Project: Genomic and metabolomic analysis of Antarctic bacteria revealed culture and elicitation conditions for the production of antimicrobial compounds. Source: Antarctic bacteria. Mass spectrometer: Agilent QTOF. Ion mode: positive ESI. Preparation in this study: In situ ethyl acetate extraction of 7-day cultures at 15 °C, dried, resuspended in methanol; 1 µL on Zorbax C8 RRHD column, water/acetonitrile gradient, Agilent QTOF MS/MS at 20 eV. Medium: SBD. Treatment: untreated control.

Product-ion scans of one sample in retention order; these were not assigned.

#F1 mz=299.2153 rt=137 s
299.219|100
256.185|10
131.087|7
132.087|6
65.036|6
95.084|4
57.032|3

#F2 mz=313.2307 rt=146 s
313.233|100
155.141|4

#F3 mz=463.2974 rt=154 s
463.292|100
186.068|17
142.047|14
98.018|12
100.102|12
52.989|12
215.072|11
111.031|11
201.060|10
243.106|9
377.180|9
139.060|8
127.024|8
156.062|7

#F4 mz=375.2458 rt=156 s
125.057|100
57.061|68
74.050|67
71.076|46
126.037|45
85.020|43
209.123|43
218.108|30
87.032|24
238.085|17

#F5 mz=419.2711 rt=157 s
419.271|100
57.064|13
89.052|10
133.079|7
71.080|6
113.123|5
99.110|4
136.068|4
167.096|3
372.286|3
210.083|3
374.306|3
131.063|2
170.135|2

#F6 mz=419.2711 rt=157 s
89.050|100
419.268|55
182.117|44
57.065|42
181.117|34
375.323|33
73.021|31
87.038|29
222.141|27
112.037|27
93.068|24
67.047|23
71.078|20
121.092|18

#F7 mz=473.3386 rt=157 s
473.336|100
456.325|25
457.323|16
402.717|13
459.276|9
316.176|8
271.160|8
129.084|8
379.281|6
429.237|6
457.300|6
308.113|4
143.098|4
407.290|4

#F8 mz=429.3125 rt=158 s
429.306|100
81.061|12
105.061|12
71.068|9
57.063|9
60.074|8
413.277|5
121.061|5
59.983|3
124.113|3

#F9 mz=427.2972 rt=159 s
427.301|100
271.149|20
272.149|6
412.304|6
411.310|5
205.099|5
391.225|4
149.025|3
382.073|3
305.248|2
305.111|2
281.144|2
147.079|2
304.252|2

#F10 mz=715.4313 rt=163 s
715.437|100
485.284|1
424.269|1
157.904|1
491.372|1

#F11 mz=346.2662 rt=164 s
89.056|100
234.156|96
105.032|85
167.101|76
152.106|66
328.268|59
225.097|41
183.078|24
335.122|9

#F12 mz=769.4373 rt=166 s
769.446|100
239.129|2
763.515|1
703.457|1
441.267|1
723.473|1
328.117|1
767.015|1

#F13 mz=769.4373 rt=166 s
769.445|100
185.117|12
412.160|4
153.092|4
301.207|4
723.479|3
183.105|3
389.268|3
281.169|3
705.451|3
237.147|2
299.182|2
385.129|2
269.188|2

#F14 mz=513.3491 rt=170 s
513.355|100
95.082|2
128.069|1
71.048|1
86.095|1
496.339|1
81.068|1
441.283|1
149.054|1
495.332|1
328.292|1
453.320|1
386.276|1
495.370|1

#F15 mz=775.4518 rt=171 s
775.455|100
441.279|4
185.113|4
287.122|4
323.150|3
130.922|2
708.454|2
391.301|2
745.454|2
496.340|2
693.577|1
705.459|1
726.486|1
699.436|1

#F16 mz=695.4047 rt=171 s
695.411|100
681.428|6
666.487|4
691.084|3
481.667|3

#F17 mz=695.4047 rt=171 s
695.409|100
632.413|5
678.424|4
250.194|3
586.410|3
491.231|3
587.088|3
120.091|2
422.302|1
692.650|1

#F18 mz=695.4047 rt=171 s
695.409|100
420.171|12
219.135|11
639.352|11
413.277|10
69.067|10
276.187|10
640.348|9
204.147|9
85.101|9
220.170|8
203.135|7
238.119|7
321.195|7

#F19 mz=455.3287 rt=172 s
455.332|100
239.535|2

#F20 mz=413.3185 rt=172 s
413.322|100
78.975|8
151.156|5
304.126|5
95.083|4
274.032|4
191.006|3

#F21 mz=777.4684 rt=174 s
777.475|100
293.168|6
670.633|3
381.055|3
164.010|3
748.472|3
692.424|2
469.251|2
759.475|2
635.336|2
654.284|2
774.448|2
372.784|2
715.458|1

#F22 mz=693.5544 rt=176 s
693.561|100
466.266|1
509.655|1
426.253|1
658.438|1
165.046|1
675.448|1
541.196|1

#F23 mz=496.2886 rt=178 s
83.010|100

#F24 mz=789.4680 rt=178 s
789.479|100
557.307|2
645.319|1
127.032|1
709.698|1

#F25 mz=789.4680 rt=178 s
789.475|100
87.041|3
687.335|2
771.450|1
466.366|1
521.645|1
730.893|1
707.443|1
711.440|1

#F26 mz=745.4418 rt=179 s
745.445|100
499.295|3
729.360|2
404.390|2
743.255|2
743.840|2
456.876|2
519.404|1
195.003|1
581.046|1
52.981|1

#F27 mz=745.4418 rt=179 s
745.450|100
137.103|10
195.002|5
727.398|4
697.299|4
605.264|3
551.489|2
743.189|2
742.718|2
374.802|1
605.545|1
137.916|1
701.468|1
743.495|1

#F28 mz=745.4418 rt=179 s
745.453|100
701.443|15
129.985|12
701.468|9
545.300|9
651.380|9
386.731|7
677.661|5
62.979|5
499.293|5
587.047|4
548.339|4
128.845|4
702.469|3

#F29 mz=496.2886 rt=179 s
496.293|100
271.221|10

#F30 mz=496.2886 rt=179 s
496.291|100
